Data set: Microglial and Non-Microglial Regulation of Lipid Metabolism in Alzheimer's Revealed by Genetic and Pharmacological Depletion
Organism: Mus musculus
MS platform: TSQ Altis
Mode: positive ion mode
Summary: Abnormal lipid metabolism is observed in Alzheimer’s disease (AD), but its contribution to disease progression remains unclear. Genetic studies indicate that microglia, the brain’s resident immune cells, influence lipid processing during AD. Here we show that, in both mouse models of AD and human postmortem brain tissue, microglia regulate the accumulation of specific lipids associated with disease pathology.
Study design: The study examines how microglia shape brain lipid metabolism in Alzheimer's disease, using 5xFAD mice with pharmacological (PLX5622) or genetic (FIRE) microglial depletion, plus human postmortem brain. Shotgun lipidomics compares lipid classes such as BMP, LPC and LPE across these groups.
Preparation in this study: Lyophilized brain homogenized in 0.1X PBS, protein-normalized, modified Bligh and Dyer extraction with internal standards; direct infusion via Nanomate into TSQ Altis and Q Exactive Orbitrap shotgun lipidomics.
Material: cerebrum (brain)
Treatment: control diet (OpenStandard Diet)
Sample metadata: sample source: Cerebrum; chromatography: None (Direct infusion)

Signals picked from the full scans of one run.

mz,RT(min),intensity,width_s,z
890.3,5.45,2.0e5,12,-
895.0,5.46,3.9e5,7,-
628.4,5.48,4.0e5,8,-
922.5,5.48,3.3e5,4,-
966.7,5.48,2.1e5,290,-
995.3,5.48,2.0e5,11,-
883.9,5.49,5.9e5,3,-
676.3,5.49,4.9e5,3,-
745.1,5.49,2.7e5,6,-
983.3,5.49,2.7e5,11,-
939.8,5.50,4.6e5,6,-
938.4,5.50,3.4e5,5,-
730.0,5.50,3.2e5,5,-
837.4,5.50,2.8e5,6,-
877.8,5.50,2.1e5,6,-
933.2,5.50,2.0e5,34,-
857.8,5.52,9.3e5,3,1
691.4,5.52,6.9e5,6,-
778.9,5.52,3.6e5,4,-
936.9,5.52,3.0e5,19,-
823.9,5.52,3.0e5,6,-
924.2,5.52,2.1e5,18,-
867.7,5.53,2.5e5,17,-
930.8,5.53,2.4e5,6,-
651.8,5.53,2.1e5,8,-
855.7,5.54,9.1e5,6,-
670.5,5.54,7.0e5,5,1
722.1,5.54,3.1e5,8,-
874.7,5.54,2.5e5,11,-
719.4,5.54,2.5e5,5,-
876.8,5.54,2.3e5,21,-
714.5,5.54,2.2e5,9,-
939.1,5.54,2.1e5,8,-
686.8,5.54,2.0e5,17,-
935.2,5.54,2.0e5,8,-
684.6,5.56,3.5e5,7,-
998.8,5.56,3.1e5,16,-
826.4,5.56,3.0e5,10,-
857.3,5.56,3.0e5,30,-
995.6,5.56,2.4e5,34,1
904.9,5.56,2.2e5,19,-
707.0,5.56,2.1e5,6,-
908.0,5.56,2.1e5,10,-
968.1,5.56,2.0e5,9,-
852.6,5.57,5.7e5,10,-
917.2,5.57,2.9e5,5,-
881.8,5.57,2.4e5,34,-
647.5,5.58,6.9e5,3,-
904.6,5.58,3.9e5,14,-
710.2,5.58,2.8e5,6,-
628.9,5.58,2.6e5,5,-
930.3,5.58,2.2e5,6,1
935.6,5.58,2.1e5,42,-
745.2,5.60,4.1e5,8,-
916.4,5.60,2.8e5,16,-
882.8,5.60,2.4e5,20,-
984.2,5.60,2.3e5,18,-
969.5,5.60,2.3e5,14,1
929.0,5.60,2.2e5,32,-
936.4,5.60,2.1e5,14,-
853.6,5.61,6.5e5,6,-
854.6,5.61,5.8e5,29,-
921.4,5.61,3.3e5,6,-
886.8,5.61,2.6e5,14,-
746.2,5.62,4.7e5,6,-
665.2,5.62,2.4e5,23,-
831.2,5.64,2.5e5,7,-
881.1,5.64,2.4e5,18,-
872.4,5.64,2.3e5,17,-
977.7,5.64,2.0e5,19,-
702.5,5.65,4.5e5,5,-
607.3,5.65,4.0e5,9,-
606.6,5.65,3.6e5,3,-
688.9,5.65,2.0e5,6,-
723.3,5.66,5.8e5,13,1
640.5,5.66,2.8e5,16,1
705.5,5.66,2.5e5,39,1
941.4,5.66,2.3e5,6,-
959.3,5.66,2.0e5,6,-
963.5,5.68,3.4e5,8,-
749.1,5.68,2.9e5,14,-
982.8,5.68,2.5e5,39,-
919.8,5.68,2.2e5,22,-
907.5,5.68,2.2e5,12,-
939.2,5.68,2.1e5,14,-
690.9,5.68,2.0e5,10,-
911.1,5.69,2.1e5,9,-
989.3,5.69,2.0e5,20,-
660.6,5.70,8.3e5,3,-
861.6,5.70,2.5e5,24,-
690.2,5.70,2.3e5,6,-
635.1,5.70,2.0e5,10,-
885.2,5.70,2.0e5,22,-
929.7,5.72,3.9e5,30,-
622.3,5.72,3.9e5,5,-
690.5,5.72,3.2e5,17,-
671.3,5.72,2.5e5,11,-
651.2,5.72,2.2e5,6,-
954.1,5.72,2.2e5,22,-
908.4,5.72,2.0e5,24,-
